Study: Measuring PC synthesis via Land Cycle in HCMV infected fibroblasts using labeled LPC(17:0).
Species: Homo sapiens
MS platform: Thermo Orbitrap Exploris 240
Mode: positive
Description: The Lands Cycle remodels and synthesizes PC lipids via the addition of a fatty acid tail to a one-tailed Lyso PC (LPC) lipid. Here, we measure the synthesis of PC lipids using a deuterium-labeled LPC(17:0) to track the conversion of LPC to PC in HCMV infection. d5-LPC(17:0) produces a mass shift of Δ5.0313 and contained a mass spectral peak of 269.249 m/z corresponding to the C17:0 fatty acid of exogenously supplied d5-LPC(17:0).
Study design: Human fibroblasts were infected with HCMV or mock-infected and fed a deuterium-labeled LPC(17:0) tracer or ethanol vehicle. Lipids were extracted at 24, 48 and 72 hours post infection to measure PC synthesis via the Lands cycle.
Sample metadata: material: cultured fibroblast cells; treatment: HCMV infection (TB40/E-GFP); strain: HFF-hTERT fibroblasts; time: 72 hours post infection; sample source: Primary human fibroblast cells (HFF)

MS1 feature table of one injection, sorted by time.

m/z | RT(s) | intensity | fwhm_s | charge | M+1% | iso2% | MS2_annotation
513.8426 | 49 | 1.2e6 | 5 | - | - | - |
273.1672 | 99 | 1.2e6 | 12 | 1 | 14 | - |
596.2000 | 104 | 1.1e6 | 21 | 1 | 39 | 9 |
442.3373 | 110 | 2.8e6 | 27 | 1 | 21 | - |
451.0998 | 113 | 1.4e6 | 9 | 1 | 28 | - |
327.1413 | 119 | 1.1e6 | 25 | - | - | - |
500.3791 | 120 | 6.5e6 | 28 | 1 | 26 | 4 | C24H50O9 [M+NH4]+
440.2813 | 120 | 5.3e6 | 25 | 1 | 25 | 3 |
429.1179 | 120 | 2.2e6 | 26 | - | - | - |
267.1226 | 121 | 5.9e6 | 25 | 1 | 18 | 2 | C14H19O5+
419.2403 | 121 | 5.6e6 | 21 | 1 | 25 | 4 |
341.1958 | 121 | 2.6e6 | 25 | 1 | 23 | - |
285.1331 | 121 | 2.0e6 | 23 | 1 | 18 | - | C14H21O6+
414.2850 | 121 | 1.7e6 | 23 | 1 | 27 | - |
323.1852 | 121 | 1.5e6 | 24 | 1 | 23 | - | C18H27O5+
439.2849 | 121 | 1.4e6 | 24 | - | - | - |
397.2585 | 121 | 1.1e6 | 24 | 1 | 20 | - |
558.4208 | 122 | 6.0e6 | 26 | 1 | 30 | - |
445.2367 | 122 | 1.6e6 | 21 | 1 | 19 | - |
385.0918 | 125 | 1.4e6 | 32 | 1 | 24 | - |
616.4626 | 129 | 3.3e6 | 26 | 1 | 34 | - | C30H66NO11+
594.1603 | 141 | 7.4e6 | 26 | 1 | 32 | 7 |
577.1337 | 141 | 2.7e6 | 27 | 1 | 35 | 7 |
599.1157 | 141 | 2.0e6 | 30 | - | - | - |
674.5042 | 141 | 2.0e6 | 25 | - | - | - |
367.2379 | 144 | 1.7e6 | 19 | 1 | 21 | 3 | 2-Benzyl-2-dimethylamino-1-(4-morpholinophenyl)-1-butanone, C23H30N2O2 [M+H]+
502.2927 | 257 | 1.4e6 | 22 | 1 | 28 | 5 |
508.3397 | 258 | 1.1e6 | 22 | 1 | 31 | - |
315.1743 | 267 | 1.0e6 | 13 | - | - | - |
480.3083 | 276 | 1.1e6 | 13 | 1 | 26 | 5 | LPE 18:1, C23H46NO7P [M+H]+
522.3552 | 276 | 2.9e6 | 14 | - | - | - | C26H53NO7P+
270.1027 | 277 | 2.2e6 | 12 | - | - | - |
496.3397 | 277 | 1.1e6 | 16 | 1 | 26 | 4 | LPC 16:0, C24H50NO7P [M+H]+
241.0681 | 278 | 1.9e6 | 11 | 1 | 14 | 5 |
269.0993 | 280 | 1.2e7 | 12 | - | - | - |
515.3862 | 294 | 5.3e7 | 10 | 1 | 27 | 4 |
537.3684 | 294 | 3.4e6 | 10 | 1 | 24 | 4 |
510.3553 | 294 | 2.9e6 | 10 | 1 | 28 | 6 |
514.3804 | 294 | 2.1e6 | 10 | - | - | - |
650.4386 | 295 | 1.4e6 | 11 | 1 | 40 | 8 | C33H65NO9P+
674.4619 | 300 | 1.8e6 | 6 | 1 | 41 | 57 |
256.2633 | 302 | 4.1e7 | 9 | 1 | 16 | 1 |
278.2453 | 302 | 1.2e6 | 8 | 1 | 16 | - |
637.3049 | 303 | 1.8e6 | 6 | 1 | 41 | 7 |
654.3315 | 304 | 1.2e6 | 6 | 1 | 33 | 7 |
530.4413 | 306 | 2.1e6 | 14 | 1 | 33 | 5 |
369.2999 | 306 | 1.0e6 | 13 | 1 | 22 | - | C22H41O4+
353.2662 | 309 | 3.7e6 | 7 | 1 | 20 | - |
313.2737 | 309 | 3.1e6 | 7 | 1 | 20 | 1 | C19H37O3+
524.3710 | 309 | 1.3e6 | 9 | 1 | 28 | 6 | LPC 18:0, C26H54NO7P [M+H]+
669.4858 | 309 | 1.1e6 | 10 | 1 | 35 | 8 |
331.2842 | 310 | 1.0e6 | 7 | 1 | 21 | - |
282.2790 | 312 | 1.4e7 | 7 | 1 | 20 | 2 |
339.2869 | 331 | 1.3e6 | 5 | 1 | 22 | - |
284.2945 | 333 | 3.8e7 | 6 | 1 | 19 | 2 |
306.2766 | 334 | 1.0e6 | 6 | 1 | 18 | - |
365.3025 | 336 | 1.1e6 | 4 | 1 | 20 | - |
381.2974 | 337 | 2.1e7 | 5 | 1 | 23 | 2 |
341.3048 | 337 | 2.0e7 | 4 | 1 | 21 | 2 |
359.3155 | 337 | 1.3e7 | 4 | 1 | 23 | 2 |
402.3385 | 337 | 2.9e6 | 5 | 1 | 21 | - |
739.6051 | 337 | 2.7e6 | 4 | 1 | 47 | 11 |
407.2938 | 337 | 2.1e6 | 5 | 1 | 23 | - |
742.6350 | 337 | 2.0e6 | 3 | 1 | 45 | - |
285.2787 | 337 | 1.4e6 | 4 | 1 | 22 | - |
826.7288 | 337 | 1.3e6 | 4 | 1 | 60 | 20 |
353.3025 | 344 | 5.4e6 | 4 | 1 | 22 | 1 |
331.3206 | 344 | 1.9e6 | 4 | 1 | 21 | - |
401.3414 | 345 | 3.0e6 | 5 | 1 | 31 | 3 |
391.2842 | 354 | 3.1e7 | 5 | 1 | 28 | 3 |
492.4045 | 354 | 1.1e7 | 6 | 1 | 33 | 5 |
413.2661 | 354 | 8.9e6 | 6 | 1 | 25 | 3 |
478.3889 | 354 | 2.2e6 | 7 | 1 | 35 | 4 |
279.1590 | 354 | 1.9e6 | 5 | 1 | 15 | - |
803.5422 | 354 | 1.6e6 | 4 | 1 | 52 | 15 |
450.3577 | 355 | 1.3e6 | 7 | 1 | 33 | 5 |
371.3155 | 355 | 3.1e6 | 4 | 1 | 22 | 2 |
367.3182 | 356 | 1.4e6 | 4 | 1 | 23 | - |
1153.7193 | 358 | 1.8e6 | 4 | 1 | 59 | 20 |
1175.7015 | 358 | 1.0e6 | 4 | 1 | 75 | 20 |
312.3260 | 359 | 1.9e6 | 5 | 1 | 20 | - |
338.3416 | 363 | 3.6e7 | 4 | 1 | 24 | 2 | C22H44NO+
360.3236 | 363 | 2.7e6 | 4 | 1 | 22 | 2 |
675.6755 | 363 | 1.9e6 | 3 | 1 | 49 | 11 |
439.4621 | 363 | 1.1e6 | 4 | 1 | 32 | - |
321.3151 | 363 | 1.0e6 | 4 | 1 | 23 | - | C22H41O+
558.4725 | 365 | 1.0e7 | 7 | 1 | 35 | 7 |
397.3312 | 365 | 6.4e6 | 7 | 1 | 24 | 3 |
563.4278 | 365 | 4.5e6 | 7 | 1 | 34 | 7 |
369.2999 | 365 | 2.5e6 | 7 | 1 | 19 | 2 | C22H41O4+
642.5662 | 366 | 5.4e6 | 7 | 1 | 40 | 9 |
1167.7348 | 366 | 1.3e6 | 4 | 1 | 57 | 24 |
419.3156 | 373 | 1.6e6 | 13 | 1 | 28 | 3 |
502.4102 | 376 | 1.1e6 | 14 | 1 | 29 | - |
783.5139 | 377 | 1.1e6 | 6 | 1 | 50 | 16 |
762.6233 | 379 | 1.6e6 | 6 | 1 | 50 | 13 |
1024.6767 | 381 | 3.3e6 | 4 | 1 | 57 | 18 |
1046.6586 | 381 | 1.9e6 | 4 | 1 | 55 | 21 |
771.5139 | 382 | 1.0e6 | 5 | 1 | 46 | 12 |
675.5430 | 383 | 2.8e6 | 8 | 1 | 40 | 8 |
340.3573 | 385 | 2.0e6 | 5 | 1 | 24 | - |
797.5294 | 387 | 1.2e6 | 5 | 1 | 54 | 12 | C42H79NaO10P+
871.5293 | 388 | 1.3e6 | 7 | 1 | 49 | - | C44H81O13P [M+Na]+
589.5188 | 388 | 1.2e6 | 7 | 1 | 38 | 8 | C38H69O4+
866.5740 | 389 | 1.4e6 | 7 | 1 | 57 | 17 |
701.5586 | 391 | 6.3e6 | 8 | 1 | 42 | 9 | C39H78N2O6P+
917.5110 | 391 | 1.2e6 | 4 | 1 | 61 | - |
890.5738 | 391 | 7.0e6 | 5 | 1 | 57 | 18 |
895.5292 | 391 | 5.2e6 | 5 | 1 | 54 | 15 | C46H81O13P [M+Na]+
613.5186 | 391 | 3.6e6 | 5 | 1 | 46 | 10 | C40H69O4+
873.5477 | 391 | 2.5e6 | 5 | 1 | 61 | 17 |
1060.6741 | 392 | 1.3e6 | 4 | 1 | 53 | 26 |
1038.6922 | 393 | 2.1e6 | 4 | 1 | 68 | 21 |
785.5293 | 393 | 1.5e6 | 5 | 1 | 46 | 12 |
780.5740 | 393 | 1.0e6 | 4 | 1 | 51 | 10 |
878.5740 | 394 | 2.5e6 | 4 | 1 | 49 | - |
601.5187 | 394 | 1.5e6 | 4 | 1 | 47 | 8 |
861.5490 | 394 | 1.0e6 | 4 | 1 | 57 | - |
859.5293 | 395 | 2.7e6 | 5 | 1 | 49 | 5 | C43H81O13P [M+Na]+
577.5188 | 395 | 2.5e6 | 5 | 1 | 49 | 9 | C37H69O4+
854.5740 | 395 | 2.4e6 | 5 | 1 | 57 | 15 |
883.5296 | 395 | 1.7e6 | 5 | 1 | 57 | - | C45H81O13P [M+Na]+
429.3726 | 395 | 1.5e6 | 4 | 1 | 32 | - | C29H49O2+
837.5474 | 395 | 1.4e6 | 5 | 1 | 52 | 14 | C43H81O13P [M+H]+
719.5691 | 395 | 1.0e6 | 9 | 1 | 46 | 8 |
689.5585 | 396 | 4.6e6 | 9 | 1 | 42 | 10 |
704.5219 | 400 | 3.7e6 | 15 | 1 | 44 | 10 | C38H74NO8P [M+H]+
880.5896 | 400 | 1.5e6 | 9 | 1 | 55 | - |
462.1464 | 401 | 2.2e7 | 5 | 1 | 25 | 21 |
429.0886 | 401 | 1.5e7 | 5 | 1 | 25 | 18 |
445.1199 | 401 | 1.3e7 | 5 | 1 | 24 | 19 |
359.0284 | 401 | 8.6e6 | 5 | 1 | 5 | 16 |
341.0178 | 401 | 2.9e6 | 5 | 1 | 8 | 18 |
360.0279 | 401 | 2.2e6 | 3 | 1 | 8 | 14 |
537.5351 | 401 | 1.9e6 | 5 | 1 | 38 | 8 | C34H69N2O2+
373.0441 | 401 | 1.7e6 | 4 | 1 | 21 | 14 |
885.5448 | 401 | 1.6e6 | 8 | 1 | 49 | - | C45H83O13P [M+Na]+
357.0127 | 401 | 1.1e6 | 4 | 1 | 23 | 17 |
603.5344 | 401 | 1.0e6 | 11 | 1 | 49 | 15 | C39H71O4+
531.4076 | 402 | 2.2e6 | 4 | 1 | 30 | - | C30H58O5S [M+H]+
716.5218 | 402 | 1.4e6 | 16 | - | - | - | C39H75NO8P+
1040.7078 | 402 | 1.1e6 | 4 | 1 | 61 | 18 |
764.6388 | 403 | 3.0e6 | 6 | 1 | 47 | 16 |
904.5893 | 404 | 6.7e6 | 5 | 1 | 52 | 17 |
909.5447 | 404 | 4.0e6 | 5 | 1 | 60 | 16 |
627.5342 | 404 | 2.7e6 | 5 | 1 | 51 | 10 | C41H71O4+
887.5633 | 404 | 2.1e6 | 5 | 1 | 61 | 17 |
715.5740 | 405 | 1.0e7 | 9 | 1 | 41 | 10 |
535.3966 | 405 | 2.6e6 | 11 | - | - | - |
692.5219 | 405 | 2.2e6 | 9 | 1 | 45 | 10 | C37H74NO8P [M+H]+
530.4413 | 406 | 1.0e7 | 9 | 1 | 32 | 5 |
614.5350 | 406 | 5.8e6 | 10 | 1 | 62 | 28 |
369.2998 | 406 | 4.8e6 | 10 | - | - | - | C22H41O4+
700.5717 | 406 | 4.5e6 | 4 | 1 | 46 | 11 | HexCer 34:1;O2, C40H77NO8 [M+H]+
722.5533 | 406 | 3.8e6 | 4 | 1 | 43 | 8 |
682.5608 | 406 | 2.3e6 | 4 | 1 | 40 | 9 | C40H76NO7+
892.5893 | 407 | 6.0e6 | 5 | 1 | 58 | 17 |
591.5343 | 407 | 4.3e6 | 5 | 1 | 44 | 10 | C38H71O4+
868.5894 | 407 | 3.9e6 | 6 | 1 | 53 | 20 |
897.5447 | 407 | 3.3e6 | 5 | 1 | 61 | 19 |
873.5446 | 407 | 3.0e6 | 6 | 1 | 53 | - |
742.5372 | 407 | 2.8e6 | 13 | 1 | 52 | 16 |
875.5641 | 407 | 2.4e6 | 5 | 1 | 51 | 24 |
851.5628 | 407 | 2.3e6 | 5 | 1 | 48 | 19 | C44H83O13P [M+H]+
730.5373 | 408 | 1.1e7 | 18 | 1 | 44 | 11 |
747.5686 | 408 | 1.6e6 | 11 | - | - | - |
600.5195 | 408 | 1.1e6 | 11 | 1 | 42 | - |
703.5738 | 409 | 1.6e8 | 8 | 1 | 44 | 10 |
735.5688 | 409 | 3.5e6 | 18 | - | - | - |
370.3031 | 409 | 1.1e6 | 9 | - | - | - |
725.5558 | 409 | 1.2e7 | 8 | 1 | 43 | 11 |
767.5582 | 411 | 1.7e6 | 16 | - | - | - |
702.5063 | 411 | 1.2e6 | 8 | - | - | - | C38H73NO8P+
793.5429 | 411 | 1.1e6 | 7 | 1 | 39 | - |
718.5373 | 412 | 1.6e7 | 16 | 1 | 44 | 11 |
397.3312 | 415 | 4.9e6 | 6 | 1 | 27 | 3 | C24H45O4+
894.6050 | 415 | 1.7e6 | 7 | 1 | 55 | 18 |
617.5499 | 415 | 1.3e6 | 7 | 1 | 42 | - |
899.5603 | 415 | 1.3e6 | 7 | 1 | 59 | 16 |
586.5038 | 416 | 1.7e7 | 6 | 1 | 34 | 6 | C34H64O6 [M+NH4]+
670.5975 | 416 | 1.1e7 | 6 | 1 | 44 | 11 |
425.3624 | 416 | 5.2e6 | 6 | 1 | 28 | 4 |
591.4591 | 416 | 3.8e6 | 6 | 1 | 39 | 8 |
656.5819 | 416 | 1.9e6 | 5 | 1 | 48 | 11 |
628.5506 | 416 | 1.5e6 | 6 | - | - | - |
723.5686 | 417 | 5.2e6 | 18 | 1 | 45 | 11 |
729.5896 | 418 | 3.6e6 | 11 | - | - | - |
798.5245 | 419 | 1.5e6 | 17 | 1 | 50 | - | C41H78NO10P [M+Na]+
768.5511 | 419 | 1.1e6 | 12 | - | - | - |
706.5374 | 420 | 8.1e6 | 11 | 1 | 41 | - | C38H76NO8P [M+H]+
911.5602 | 420 | 3.2e6 | 4 | 1 | 45 | 16 |
730.5929 | 420 | 1.7e6 | 11 | 1 | 22 | - |
711.5686 | 420 | 1.4e6 | 12 | 1 | 47 | 13 |
744.5528 | 421 | 5.1e7 | 11 | - | - | - |
705.5900 | 421 | 3.4e7 | 7 | 1 | 45 | 10 |
736.5690 | 421 | 7.4e6 | 4 | 1 | 42 | 8 |
761.5839 | 421 | 3.7e6 | 14 | 1 | 49 | 11 |
751.5902 | 421 | 2.5e6 | 15 | 1 | 22 | - |
727.5718 | 421 | 2.3e6 | 6 | 1 | 55 | - |
815.7072 | 421 | 1.4e6 | 3 | 1 | 37 | - |
887.5604 | 421 | 1.3e6 | 5 | 1 | 45 | - | C45H85O13P [M+Na]+
714.5872 | 422 | 1.1e7 | 4 | 1 | 51 | 12 | HexCer 35:1;O2, C41H79NO8 [M+H]+
906.6048 | 422 | 6.7e6 | 6 | 1 | 56 | 17 |
696.5764 | 422 | 4.2e6 | 4 | 1 | 40 | 11 | C41H78NO7+
629.5497 | 422 | 3.5e6 | 6 | 1 | 50 | 9 |
889.5786 | 422 | 2.6e6 | 6 | 1 | 53 | 15 |
518.4929 | 422 | 1.8e6 | 5 | 1 | 33 | - | C34H64NO2+
534.5241 | 422 | 1.8e6 | 3 | 1 | 25 | - | C35H68NO2+
605.5500 | 423 | 2.8e6 | 5 | 1 | 43 | 7 | C39H73O4+
882.6049 | 423 | 2.8e6 | 5 | 1 | 57 | 12 |
690.5062 | 423 | 1.7e6 | 9 | 1 | 38 | - |
788.5424 | 423 | 1.4e6 | 14 | - | - | - | PS 36:2, C42H78NO10P [M+H]+
865.5779 | 423 | 1.4e6 | 5 | 1 | 42 | - | C45H85O13P [M+H]+
745.5563 | 423 | 2.4e7 | 12 | 1 | 23 | - |
756.5526 | 423 | 8.1e6 | 13 | 1 | 69 | 19 |
781.5736 | 423 | 5.5e6 | 7 | 1 | 31 | 9 |
762.5269 | 423 | 2.3e6 | 24 | 1 | 60 | - | C40H76NO10P [M+H]+
1237.8140 | 423 | 1.6e6 | 5 | 1 | 91 | 34 |
717.5895 | 424 | 1.5e8 | 7 | 1 | 45 | 11 | C40H81N2O6P [M+H]+
749.5839 | 424 | 2.1e7 | 18 | 1 | 47 | - |
591.5341 | 424 | 2.3e6 | 5 | 1 | 38 | 8 |
728.5215 | 424 | 1.6e6 | 7 | 1 | 47 | - |
807.5851 | 424 | 1.6e6 | 4 | 1 | 52 | - |
812.5410 | 424 | 1.3e6 | 5 | 1 | 62 | - |
818.5679 | 424 | 1.2e6 | 9 | 1 | 77 | - |
369.3514 | 424 | 1.1e6 | 5 | 1 | 31 | - |
376.2117 | 424 | 1.1e6 | 9 | 1 | 32 | - |
823.5998 | 424 | 1.0e6 | 7 | 1 | 41 | 19 |
732.5528 | 425 | 1.2e8 | 13 | 1 | 47 | 11 |
716.5218 | 425 | 1.5e7 | 5 | 1 | 50 | - | C39H75NO8P+
776.5423 | 425 | 1.1e7 | 8 | 1 | 49 | 13 | PS 35:1, C41H78NO10P [M+H]+
764.5210 | 425 | 4.2e6 | 5 | 1 | 49 | - | C43H75NO8P+
722.5580 | 425 | 1.3e6 | 14 | - | - | - |
932.6202 | 425 | 1.0e6 | 4 | 1 | 43 | - |
752.5211 | 426 | 7.8e6 | 5 | 1 | 46 | - |
1263.8297 | 426 | 6.1e6 | 4 | 1 | 75 | 27 |
739.5715 | 426 | 6.1e6 | 10 | 1 | 49 | 13 |
737.5843 | 427 | 3.2e7 | 17 | - | - | - |
814.5583 | 427 | 1.7e6 | 7 | 1 | 43 | 15 |
536.5034 | 427 | 1.6e6 | 3 | 1 | 33 | - |
1285.8115 | 427 | 1.0e6 | 5 | 1 | 91 | 33 |
722.5111 | 427 | 4.0e6 | 6 | 1 | 39 | - |
740.5216 | 427 | 3.7e6 | 5 | 1 | 49 | - |
920.6202 | 428 | 1.4e6 | 5 | 1 | 57 | 23 |
738.5034 | 428 | 1.2e6 | 9 | - | - | - |
506.4929 | 428 | 1.2e6 | 4 | 1 | 30 | - | C33H65NO3 [M+H-H2O]+
908.6206 | 429 | 1.1e6 | 6 | 1 | 58 | 19 |
806.5680 | 431 | 3.4e6 | 14 | 1 | 57 | 16 |
738.5876 | 431 | 1.4e7 | 16 | 1 | 26 | - |
770.5682 | 431 | 9.7e6 | 16 | 1 | 50 | - | C43H81NO8P+
716.6029 | 431 | 2.2e6 | 4 | - | - | - |
790.5370 | 431 | 1.7e6 | 6 | 1 | 55 | - |
743.6056 | 431 | 1.1e6 | 8 | 1 | 70 | - |
799.5995 | 432 | 1.2e7 | 10 | 1 | 48 | 13 |
781.5539 | 432 | 3.2e6 | 10 | - | - | - |
704.5218 | 433 | 1.1e7 | 6 | 1 | 45 | 7 |
720.5533 | 433 | 1.1e7 | 10 | 1 | 43 | - | C39H79NO8P+
782.5681 | 433 | 1.0e7 | 10 | 1 | 51 | 14 |
725.5845 | 433 | 6.0e6 | 10 | 1 | 47 | 11 |
787.5999 | 433 | 3.3e6 | 11 | 1 | 56 | 14 |
726.5036 | 433 | 3.0e6 | 6 | 1 | 38 | - |
709.5531 | 433 | 2.8e6 | 6 | 1 | 42 | 10 |
758.5681 | 434 | 1.5e8 | 11 | 1 | 50 | 13 |
763.5994 | 434 | 6.9e7 | 13 | 1 | 48 | 12 |
766.5366 | 434 | 4.5e6 | 11 | 1 | 58 | - |
762.5935 | 434 | 3.1e6 | 12 | - | - | - |
415.0367 | 434 | 1.1e6 | 4 | - | - | - |
719.6055 | 434 | 6.6e7 | 7 | 1 | 44 | 9 |
536.1651 | 434 | 2.9e7 | 4 | 1 | 30 | 21 |
503.1073 | 434 | 6.9e6 | 4 | 1 | 35 | 21 |
780.5502 | 434 | 6.2e6 | 11 | - | - | - | C42H80NO8P [M+Na]+
741.5875 | 434 | 5.6e6 | 7 | 1 | 44 | 10 | C40H83N2O6P [M+Na]+
519.1386 | 434 | 3.3e6 | 4 | 1 | 28 | 24 |
299.0615 | 434 | 1.8e6 | 4 | - | - | - |
772.5745 | 434 | 1.7e6 | 14 | - | - | - |
837.6146 | 434 | 1.4e6 | 7 | 1 | 43 | - |
728.6031 | 435 | 2.1e6 | 4 | 1 | 40 | - |
812.5399 | 435 | 1.8e6 | 12 | 1 | 39 | - |
777.6059 | 435 | 1.0e6 | 8 | 1 | 22 | - |
790.5581 | 436 | 5.9e6 | 15 | 1 | 58 | 13 |
832.5837 | 436 | 2.5e6 | 10 | 1 | 49 | 17 | C48H82NO8P [M+H]+
775.5994 | 437 | 8.0e6 | 15 | - | - | - |
532.5086 | 437 | 1.3e6 | 3 | 1 | 42 | - |
731.6055 | 438 | 2.8e7 | 8 | 1 | 43 | 11 | C41H84N2O6P+
813.6151 | 438 | 3.4e6 | 12 | 1 | 54 | - |
753.5874 | 438 | 1.4e6 | 6 | 1 | 53 | - |
784.5244 | 438 | 1.1e6 | 8 | 1 | 45 | - |
730.5375 | 439 | 1.6e7 | 6 | 1 | 47 | - | C40H77NO8P+
397.3312 | 439 | 1.3e7 | 7 | 1 | 31 | 3 | C24H45O4+
642.5662 | 439 | 1.3e7 | 7 | 1 | 41 | 10 |
369.2998 | 439 | 5.6e6 | 6 | 1 | 24 | - | C22H41O4+
752.5190 | 439 | 2.7e6 | 6 | 1 | 53 | - | C40H76NNaO8P+
800.5185 | 439 | 2.2e6 | 4 | 1 | 60 | - |
558.4725 | 440 | 2.7e7 | 6 | 1 | 34 | 8 |
778.5368 | 440 | 1.1e7 | 5 | 1 | 48 | - | C44H77NO8P+
768.5501 | 440 | 1.1e7 | 12 | 1 | 48 | 9 | C41H80NNaO8P+
808.5839 | 440 | 8.7e6 | 12 | 1 | 59 | 15 |
563.4278 | 440 | 5.3e6 | 6 | 1 | 28 | 7 |
628.5506 | 440 | 2.7e6 | 6 | 1 | 38 | - |
600.5195 | 440 | 1.6e6 | 7 | 1 | 38 | - |
836.5382 | 440 | 1.1e6 | 13 | - | - | - |
579.4017 | 440 | 1.1e6 | 6 | 1 | 34 | - |
746.5686 | 441 | 3.0e8 | 12 | 1 | 49 | 12 | C41H81NO8P+
751.5994 | 441 | 2.2e8 | 11 | 1 | 44 | 10 |
425.3623 | 441 | 1.8e6 | 6 | 1 | 29 | - |
748.5266 | 442 | 8.5e6 | 6 | 1 | 48 | 12 |
750.5939 | 442 | 8.1e6 | 12 | - | - | - |
754.5367 | 442 | 2.2e7 | 5 | 1 | 48 | - |
776.5189 | 442 | 3.4e6 | 6 | 1 | 52 | - |
770.5084 | 442 | 1.6e6 | 6 | 1 | 52 | - |
736.5270 | 443 | 3.8e6 | 6 | 1 | 56 | - | C42H75NO7P+
639.6395 | 443 | 2.2e6 | 4 | 1 | 66 | - |
520.5086 | 444 | 2.7e7 | 4 | 1 | 36 | 7 |
538.5192 | 444 | 9.7e6 | 4 | 1 | 40 | 8 | Cer 34:1;O2, C34H67NO3 [M+H]+
560.5010 | 444 | 3.3e6 | 4 | 1 | 54 | - |
502.4980 | 444 | 1.7e6 | 4 | - | - | - |
564.5154 | 444 | 1.4e6 | 3 | 1 | 56 | - |
724.5269 | 445 | 1.9e7 | 6 | 1 | 42 | 10 | C41H75NO7P+
825.6151 | 445 | 1.8e7 | 9 | 1 | 51 | 15 |
820.5839 | 445 | 5.1e6 | 8 | 1 | 60 | 20 |
794.6253 | 445 | 2.6e6 | 7 | 1 | 54 | - |
746.5097 | 445 | 2.6e6 | 4 | - | - | - |
794.5662 | 446 | 6.6e6 | 11 | 1 | 54 | - |
716.5581 | 446 | 4.5e6 | 11 | 1 | 43 | - | C40H78NO7P [M+H]+
772.5837 | 446 | 2.2e8 | 9 | 1 | 50 | 13 |
734.5689 | 446 | 3.1e7 | 8 | 1 | 48 | 11 |
663.4531 | 446 | 1.8e7 | 5 | 1 | 41 | 12 |
739.6002 | 446 | 1.6e7 | 8 | 1 | 44 | 10 |
762.6226 | 446 | 5.8e6 | 6 | 1 | 52 | 12 |
764.5731 | 446 | 5.7e6 | 5 | - | - | - |
742.5376 | 446 | 3.7e6 | 5 | 1 | 39 | - |
680.4795 | 446 | 3.4e6 | 5 | 1 | 54 | - |
750.5575 | 446 | 2.3e6 | 5 | - | - | - |
577.5187 | 446 | 2.2e6 | 5 | 1 | 40 | - |
1437.0713 | 446 | 1.4e6 | 3 | - | - | - |
700.5271 | 446 | 1.2e6 | 8 | - | - | - |
757.6210 | 446 | 1.1e6 | 9 | 1 | 68 | - |
777.6150 | 447 | 1.4e8 | 10 | 1 | 45 | 13 |
801.6151 | 447 | 6.6e7 | 8 | 1 | 49 | 13 |
718.5375 | 447 | 4.7e7 | 5 | 1 | 44 | 11 | C39H77NO8P+
796.5838 | 447 | 2.4e7 | 9 | 1 | 51 | 15 |
784.5839 | 447 | 2.0e7 | 16 | 1 | 53 | 20 |
723.5687 | 447 | 1.6e7 | 5 | 1 | 40 | 10 |
740.5194 | 447 | 6.0e6 | 5 | 1 | 47 | - |
776.6093 | 447 | 5.5e6 | 11 | - | - | - |
780.5520 | 447 | 5.3e6 | 6 | - | - | - |
823.5997 | 447 | 2.3e6 | 14 | 1 | 50 | - |
721.6447 | 447 | 1.7e6 | 8 | 1 | 40 | - |
818.5659 | 447 | 1.0e6 | 5 | - | - | - |
733.6211 | 448 | 1.6e7 | 8 | 1 | 47 | 11 | C41H85N2O6P [M+H]+
718.5738 | 448 | 7.9e6 | 11 | 1 | 50 | - |
774.5422 | 448 | 4.9e6 | 6 | 1 | 55 | - | C45H77NO7P+
1265.8450 | 449 | 2.7e6 | 4 | 1 | 63 | 40 |
712.5267 | 449 | 2.0e6 | 6 | 1 | 45 | - |
835.6027 | 449 | 9.9e5 | 9 | - | - | - |
789.6154 | 450 | 2.3e7 | 9 | 1 | 46 | 12 |
1359.8490 | 450 | 2.8e6 | 4 | 1 | 41 | - |
565.5664 | 450 | 2.3e6 | 5 | 1 | 37 | - |
750.5425 | 450 | 1.6e7 | 6 | 1 | 43 | 13 | C43H77NO7P+
1337.8667 | 450 | 2.1e6 | 4 | 1 | 105 | 39 |
1537.1930 | 450 | 2.0e6 | 8 | - | - | - |
1512.1804 | 450 | 1.4e6 | 9 | 1 | 55 | - |
1542.2241 | 450 | 1.1e6 | 8 | 1 | 95 | - |
688.5267 | 451 | 4.7e6 | 6 | 1 | 48 | - | C38H74NO7P [M+H]+
774.0895 | 451 | 1.4e6 | 7 | - | - | - |
804.5743 | 452 | 1.7e6 | 11 | - | - | - |
704.5582 | 452 | 1.5e6 | 26 | - | - | - |
850.5522 | 452 | 1.2e6 | 6 | - | - | - |
742.5741 | 452 | 1.2e6 | 17 | 1 | 63 | - |
775.0928 | 452 | 1.2e6 | 6 | - | - | - |
1532.1567 | 452 | 1.1e6 | 8 | - | - | - |
765.6148 | 453 | 8.0e8 | 11 | 1 | 47 | 12 |
760.5839 | 453 | 5.4e8 | 10 | 1 | 48 | 12 |
782.5656 | 453 | 1.5e7 | 11 | 1 | 51 | 9 | C42H82NNaO8P+
827.6311 | 453 | 8.7e6 | 9 | 1 | 60 | 19 |
745.6213 | 453 | 7.1e6 | 9 | 1 | 48 | 13 | SM 37:1;O2, C42H85N2O6P [M+H]+
1530.2253 | 453 | 5.6e6 | 6 | 1 | 96 | 43 |
822.5997 | 453 | 3.5e6 | 10 | - | - | - | C47H85NO8P+
1520.1620 | 453 | 2.5e6 | 6 | 1 | 123 | 71 |
706.5734 | 453 | 2.0e6 | 4 | 1 | 38 | - |
1538.1971 | 453 | 1.8e6 | 6 | - | - | - |
780.5891 | 453 | 1.4e6 | 9 | 1 | 60 | - |
788.0995 | 453 | 1.3e6 | 8 | - | - | - |
1524.1813 | 453 | 1.1e6 | 8 | - | - | - |
1504.1306 | 453 | 1.1e6 | 4 | 1 | 101 | - |
777.1067 | 453 | 1.0e6 | 8 | - | - | - |
764.6093 | 453 | 3.1e7 | 12 | - | - | - |
744.5531 | 453 | 2.3e7 | 6 | 1 | 46 | - |
1525.1937 | 453 | 7.7e6 | 6 | 1 | 91 | 52 |
792.5524 | 453 | 6.8e6 | 5 | 1 | 60 | - |
766.5350 | 453 | 2.9e6 | 5 | 1 | 47 | - |
1509.1624 | 453 | 2.1e6 | 6 | 1 | 97 | 66 |
803.5715 | 453 | 1.9e6 | 11 | - | - | - |
603.5343 | 453 | 1.0e6 | 5 | - | - | - |
540.5347 | 454 | 4.6e6 | 5 | 1 | 48 | - |
785.0811 | 454 | 2.0e6 | 7 | 1 | 54 | - |
792.5898 | 454 | 1.8e6 | 15 | 1 | 64 | - |
855.5846 | 454 | 1.6e6 | 9 | 1 | 66 | - |
769.5919 | 454 | 1.4e6 | 17 | - | - | - |
1533.1634 | 455 | 2.0e6 | 9 | 1 | 60 | - |
